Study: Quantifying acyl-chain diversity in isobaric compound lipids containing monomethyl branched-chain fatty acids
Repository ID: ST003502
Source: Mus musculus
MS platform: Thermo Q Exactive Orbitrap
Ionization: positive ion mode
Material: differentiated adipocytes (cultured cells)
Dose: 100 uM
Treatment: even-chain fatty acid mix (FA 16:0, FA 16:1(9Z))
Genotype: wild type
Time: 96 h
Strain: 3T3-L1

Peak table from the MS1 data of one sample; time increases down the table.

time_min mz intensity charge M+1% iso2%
28.86 551.5033 4.9e5 1 35 -
28.86 853.7252 4.7e5 1 65 -
28.86 782.7216 4.5e5 1 41 -
28.86 855.7393 4.3e5 1 60 -
28.86 766.6908 4.2e5 1 54 -
28.86 918.8460 4.1e5 1 53 -
28.86 790.6911 4.0e5 1 63 -
28.86 920.8619 4.0e5 1 61 -
28.88 369.3510 3.0e6 1 29 4
28.91 579.5704 4.4e5 1 48 -
28.94 852.8373 7.3e5 1 63 -
28.95 834.8265 2.0e6 1 59 18
29.01 918.8851 6.2e5 1 69 -
29.10 928.9181 6.7e5 1 67 24
29.10 827.7979 5.5e5 1 59 18
29.10 793.7103 4.2e5 - - -
29.10 914.9024 4.0e5 1 72 25
29.18 948.8945 1.2e6 1 65 25
29.18 892.8691 1.1e6 1 59 -
29.19 824.7681 3.7e6 1 48 16
29.19 821.7419 2.4e6 - - -
29.19 836.7693 2.4e6 1 53 -
29.19 876.8008 2.4e6 1 57 -
29.19 846.7542 1.7e6 - - -
29.19 808.7383 1.6e6 1 52 -
29.19 818.7230 1.5e6 1 52 -
29.19 862.7853 1.4e6 1 56 -
29.19 878.8151 1.4e6 1 52 30
29.19 794.7224 1.2e6 1 54 -
29.19 864.7999 1.1e6 1 54 -
29.19 874.7854 1.1e6 1 64 -
29.19 810.7531 1.1e6 1 55 18
29.19 835.7575 1.1e6 - - -
29.19 806.7230 9.5e5 1 61 -
29.19 792.7070 8.7e5 1 49 -
29.19 796.7375 8.7e5 - - -
29.19 890.8163 6.9e5 1 61 -
29.19 904.8310 6.2e5 1 60 -
29.19 906.8461 5.6e5 1 56 -
29.19 832.7386 5.4e5 1 45 -
29.19 902.8165 4.4e5 - - -
29.24 988.9262 1.3e6 1 65 24
29.28 922.8789 9.4e5 - - -
29.30 923.8825 6.4e5 1 34 10
29.35 565.5547 5.6e5 1 38 -
29.36 866.8530 9.5e5 1 64 22
29.36 593.5865 5.9e5 1 52 -
29.39 876.8005 3.8e6 1 62 -
29.39 834.7540 3.3e6 1 55 -
29.39 808.7382 3.0e6 1 52 -
29.39 846.7541 2.8e6 1 65 -
29.39 818.7232 2.8e6 1 57 -
29.39 794.7226 2.6e6 1 47 -
29.39 862.7849 2.4e6 1 60 -
29.39 878.8145 2.2e6 1 54 29
29.39 864.7996 2.0e6 1 56 27
29.39 874.7852 1.9e6 1 61 -
29.39 806.7231 1.9e6 1 56 -
29.39 792.7070 1.8e6 1 48 -
29.39 810.7529 1.8e6 1 53 13
29.39 796.7375 1.6e6 1 51 13
29.39 890.8163 1.2e6 1 61 -
29.39 904.8316 1.1e6 1 61 -
29.39 832.7385 9.6e5 1 65 -
29.39 906.8466 9.6e5 1 54 -
29.39 892.8302 9.5e5 1 56 -
29.39 860.7697 8.8e5 1 54 -
29.39 827.7088 7.6e5 1 56 -
29.39 902.8166 7.6e5 1 78 -
29.39 551.5029 6.0e5 1 29 -
29.39 549.4877 5.9e5 1 38 -
29.39 853.7246 5.6e5 1 60 -
29.39 780.7071 5.3e5 1 51 -
29.39 855.7399 5.2e5 1 72 -
29.39 825.6945 5.1e5 1 64 -
29.39 888.8004 5.1e5 1 64 -
29.39 918.8465 5.0e5 1 53 -
29.39 920.8620 4.5e5 1 66 -
29.39 577.5186 4.3e5 1 39 -
29.39 537.5243 4.3e5 1 32 -
29.39 766.6907 4.1e5 1 37 -
29.39 932.8614 3.9e5 1 58 -
29.39 934.8754 3.9e5 1 64 -
29.54 962.9109 3.0e6 1 70 24
29.63 821.7420 1.3e6 - - -
29.63 818.7230 9.6e5 - - -
29.63 846.7537 9.5e5 1 56 -
29.63 794.7229 8.4e5 1 50 -
29.68 822.7536 4.2e6 1 54 -
29.68 820.7383 3.3e6 1 54 -
29.68 850.7846 3.0e6 1 57 25
29.68 848.7696 3.0e6 1 63 -
29.68 824.7682 2.0e6 1 51 15
29.68 836.7692 1.5e6 1 53 -
29.68 876.8008 1.5e6 1 58 -
29.68 846.7543 1.3e6 1 56 -
29.68 834.7539 1.2e6 1 57 -
29.68 818.7228 1.2e6 1 53 -
29.68 808.7383 1.2e6 1 49 -
29.68 794.7227 9.7e5 1 47 -
